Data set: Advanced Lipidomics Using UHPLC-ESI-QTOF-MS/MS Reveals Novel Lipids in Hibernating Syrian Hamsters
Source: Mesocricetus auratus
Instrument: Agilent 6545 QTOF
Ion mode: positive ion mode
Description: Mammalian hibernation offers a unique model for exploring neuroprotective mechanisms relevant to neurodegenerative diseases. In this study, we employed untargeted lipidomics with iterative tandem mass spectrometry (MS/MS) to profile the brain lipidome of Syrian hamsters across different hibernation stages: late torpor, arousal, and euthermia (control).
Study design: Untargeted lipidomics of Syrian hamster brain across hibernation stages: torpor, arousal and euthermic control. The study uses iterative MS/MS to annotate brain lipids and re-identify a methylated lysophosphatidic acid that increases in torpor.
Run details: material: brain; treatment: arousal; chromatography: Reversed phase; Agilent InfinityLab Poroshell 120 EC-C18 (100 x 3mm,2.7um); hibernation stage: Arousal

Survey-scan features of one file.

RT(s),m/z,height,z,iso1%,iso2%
723,764.574,7.3e3,-,-,-
723,685.435,5.7e3,1,41,-
724,947.287,1.2e5,1,86,76
724,906.259,3.4e4,1,85,78
724,815.700,2.7e4,-,-,-
724,1349.405,1.6e4,1,129,-
724,532.439,1.4e4,-,-,-
724,127.123,1.2e4,-,-,-
724,692.666,1.2e4,1,45,-
724,515.413,8.9e3,-,-,-
724,666.645,7.7e3,1,67,-
724,537.395,5.3e3,1,35,-
725,672.592,8.2e3,1,55,-
725,789.683,4.4e3,1,57,-
726,838.676,6.8e4,1,51,13
726,816.694,5.4e4,1,47,-
726,651.651,1.5e4,1,46,-
726,696.649,8.0e3,1,50,-
726,854.649,5.1e3,-,-,-
726,593.597,4.8e3,1,35,-
727,850.676,3.9e5,1,48,11
727,828.694,1.3e5,1,46,13
727,810.683,1.0e5,1,47,-
727,886.746,6.8e4,1,51,15
727,758.606,5.9e4,1,46,12
727,866.648,2.4e4,1,45,20
727,780.588,1.8e4,1,49,12
727,876.690,1.2e4,1,54,-
727,932.677,9.7e3,1,49,-
727,802.570,7.5e3,1,56,-
727,874.744,7.5e3,-,-,-
727,854.707,5.2e3,1,59,-
727,872.655,4.3e3,-,-,-
728,573.466,3.6e4,1,36,-
728,784.622,3.6e4,1,46,12
728,806.604,1.0e4,1,57,-
728,533.443,4.8e3,1,30,-
729,554.550,2.2e4,1,41,-
729,1424.424,1.1e4,1,128,93
729,619.526,4.8e3,-,-,-
730,647.459,9.3e4,1,41,9
731,834.680,4.0e4,1,50,-
731,645.542,8.0e3,-,-,-
731,870.749,7.0e3,1,52,-
731,661.517,4.5e3,-,-,-
732,706.684,3.4e5,1,41,8
732,1021.305,6.2e4,1,93,90
732,648.629,5.0e4,1,40,10
732,670.611,3.7e4,1,41,10
732,630.618,2.3e4,1,45,-
732,980.278,1.7e4,1,88,82
732,686.585,6.8e3,-,-,-
733,680.666,1.6e4,1,45,10
733,609.593,1.2e4,1,43,16
734,852.691,1.1e5,1,45,12
734,830.708,5.9e4,1,51,15
734,868.663,8.6e3,1,53,-
734,1498.442,5.8e3,1,121,-
735,864.690,1.0e4,1,56,-
735,795.632,5.0e3,1,45,-
736,878.816,7.6e3,1,58,23
737,815.705,7.2e3,1,54,-
738,836.694,1.8e4,1,55,-
738,628.374,9.9e3,1,45,-
738,814.712,9.0e3,-,-,-
738,844.679,7.4e3,1,55,16
738,870.694,6.9e3,1,54,15
739,1095.323,2.9e4,1,107,101
739,708.697,9.5e3,-,-,-
739,1055.297,8.7e3,1,90,58
739,624.617,4.9e3,1,25,-
740,1054.296,8.1e3,-,-,-
740,720.697,6.9e3,1,47,-
741,694.681,7.2e3,1,52,-
743,786.637,5.0e3,1,53,-
747,1169.342,2.8e4,1,115,-
747,1129.316,8.8e3,1,88,61
747,1128.316,7.6e3,-,-,-
747,184.170,4.4e3,-,-,-
748,906.848,1.1e4,1,65,21
749,582.581,1.1e4,1,46,10
750,708.698,1.0e4,1,47,-
750,637.624,6.8e3,1,50,19
753,773.643,2.3e4,1,51,16
753,732.617,4.7e3,1,48,-
755,1243.361,2.6e4,1,117,-
755,1203.334,8.3e3,1,110,72
755,1202.333,6.3e3,-,-,-
757,757.650,2.8e5,1,45,12
757,699.596,3.1e4,1,47,13
757,721.577,9.5e3,1,47,14
763,1318.380,2.7e4,1,116,80
763,1317.379,2.1e4,-,-,-
763,1277.353,7.3e3,1,112,79
763,934.879,6.0e3,1,68,27
763,1276.352,5.7e3,-,-,-
766,853.682,3.2e4,1,64,18
766,812.655,5.6e3,1,50,-
771,1391.398,1.7e4,1,134,-
771,1350.371,4.4e3,1,125,-
775,883.734,6.7e3,1,61,-
776,139.123,1.7e4,-,-,-
776,665.655,6.1e3,-,-,-
780,1466.417,1.5e4,1,119,89
780,1465.416,1.0e4,-,-,-
784,897.750,5.1e3,1,65,21
789,1539.434,6.3e3,1,152,-
791,781.703,4.7e3,1,55,18
793,807.718,4.5e3,1,59,-
794,911.765,8.2e3,1,60,20
796,833.734,7.0e3,1,55,-
796,153.139,5.0e3,-,-,-
797,921.745,2.1e5,1,64,18
797,880.718,2.3e4,1,64,18
797,885.672,7.7e3,1,63,23
797,863.690,7.6e3,1,63,22
799,859.750,4.7e3,1,61,-
800,925.780,4.8e3,1,59,22
802,795.718,4.8e3,1,53,-
805,821.734,5.3e3,1,54,-
808,847.749,6.5e3,1,58,-
809,939.799,7.5e3,1,64,22
814,768.707,5.9e3,1,54,15
815,809.734,1.5e4,1,52,15
817,835.749,1.1e4,1,60,-
820,861.765,1.2e4,1,59,-
824,887.781,5.2e3,1,66,-
827,823.749,1.5e4,1,51,16
827,782.723,6.0e3,1,55,21
830,849.765,9.2e3,1,61,-
832,332.331,4.4e3,-,-,-
833,875.781,8.0e3,1,62,-
833,967.828,4.7e3,1,64,21
842,837.765,3.1e4,1,53,15
842,796.738,1.3e4,1,45,15
843,817.668,4.3e3,1,50,24
844,941.827,5.7e3,1,67,29
845,863.781,1.3e4,1,61,-
845,915.812,6.1e3,1,60,23
845,822.754,4.4e3,-,-,-
846,889.796,1.0e4,1,61,22
858,851.781,2.1e4,1,57,19
858,810.754,7.2e3,1,58,21
859,877.796,6.3e3,1,62,-
873,943.843,1.5e4,1,60,21
874,917.828,1.1e4,1,60,21
874,402.357,7.8e3,-,-,-
875,865.797,4.3e4,1,58,15
875,824.770,1.3e4,1,54,17
875,891.812,1.0e4,1,56,23
875,845.699,4.6e3,1,55,25
875,829.725,4.5e3,1,63,24
878,170.154,1.5e4,-,-,-
893,879.812,9.0e3,1,57,18
908,125.107,3.1e4,-,-,-
913,919.843,4.5e3,1,63,-
914,852.801,6.1e3,1,57,20
915,893.828,1.7e4,1,58,21
932,130.159,9.1e3,-,-,-
953,124.112,4.9e3,-,-,-
961,921.859,1.9e4,1,60,19
961,880.832,6.7e3,1,57,18
982,304.300,1.1e4,-,-,-
983,111.092,2.3e4,-,-,-
988,110.096,8.7e3,-,-,-
991,213.009,8.5e3,1,7,-
1013,138.128,6.7e3,-,-,-
1016,949.890,2.1e4,1,65,22
1016,908.864,7.1e3,1,63,28
1069,116.144,6.4e3,-,-,-
1077,241.003,1.3e4,-,-,-
1077,104.992,6.1e3,-,-,-
1078,268.998,1.0e4,-,-,-
1079,102.128,8.7e4,1,8,-
1082,164.921,7.4e3,-,-,-
